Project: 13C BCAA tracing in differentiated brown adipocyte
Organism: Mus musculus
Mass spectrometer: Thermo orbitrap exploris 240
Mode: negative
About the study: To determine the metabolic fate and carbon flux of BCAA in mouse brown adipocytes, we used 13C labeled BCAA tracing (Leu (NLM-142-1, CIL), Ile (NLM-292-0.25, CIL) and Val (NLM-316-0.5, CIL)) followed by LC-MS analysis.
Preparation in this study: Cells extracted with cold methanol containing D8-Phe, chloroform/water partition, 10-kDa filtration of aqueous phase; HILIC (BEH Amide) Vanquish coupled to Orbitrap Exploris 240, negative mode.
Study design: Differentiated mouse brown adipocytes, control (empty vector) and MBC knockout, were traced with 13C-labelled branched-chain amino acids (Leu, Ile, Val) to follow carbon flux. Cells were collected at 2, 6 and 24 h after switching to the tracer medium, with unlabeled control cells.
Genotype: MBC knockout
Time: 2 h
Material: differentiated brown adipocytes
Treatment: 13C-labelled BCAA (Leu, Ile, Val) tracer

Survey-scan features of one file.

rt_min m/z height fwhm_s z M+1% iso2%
2.03 199.1340 8.0e4 19 - - -
2.03 356.0914 7.4e4 10 - - -
2.03 222.0983 7.3e4 13 - - -
2.03 265.1082 7.0e4 8 - - -
2.03 385.1350 6.2e4 5 - - -
2.04 117.0194 5.4e5 26 - - -
2.04 325.1846 3.2e5 8 1 18 19
2.04 112.0234 2.6e5 15 - - -
2.04 288.9512 2.3e5 13 - - -
2.04 152.0064 1.9e5 11 - - -
2.04 311.0443 1.6e5 10 - - -
2.04 144.0302 1.4e5 17 - - -
2.04 169.0619 1.3e5 20 - - -
2.04 487.3278 1.1e5 4 - - -
2.04 239.0230 1.1e5 9 - - -
2.04 147.0123 1.0e5 15 - - -
2.04 429.2648 9.8e4 4 - - -
2.04 195.0411 9.1e4 20 - - -
2.04 334.9025 8.6e4 7 - - -
2.04 249.1133 8.4e4 7 - - -
2.04 226.0293 8.3e4 20 - - -
2.04 297.2438 8.2e4 13 - - -
2.04 190.9655 8.1e4 10 - - -
2.04 208.0284 7.7e4 21 - - -
2.04 194.0536 7.6e4 10 - - -
2.04 253.2174 7.5e4 17 - - -
2.04 209.0669 7.2e4 9 - - -
2.04 271.2281 7.0e4 6 - - -
2.04 198.0408 6.2e4 16 - - -
2.06 175.0248 4.4e5 15 - - -
2.06 396.9307 4.1e5 15 - - -
2.06 311.1689 3.0e5 9 1 23 -
2.06 226.0433 2.1e5 10 - - -
2.06 159.1027 1.8e5 17 - - -
2.06 297.1532 1.7e5 7 - - -
2.06 339.1995 1.3e5 10 - - -
2.06 162.0197 1.2e5 17 - - -
2.06 215.0231 1.2e5 8 - - -
2.06 158.9773 1.1e5 15 - - -
2.06 556.8574 1.0e5 11 - - -
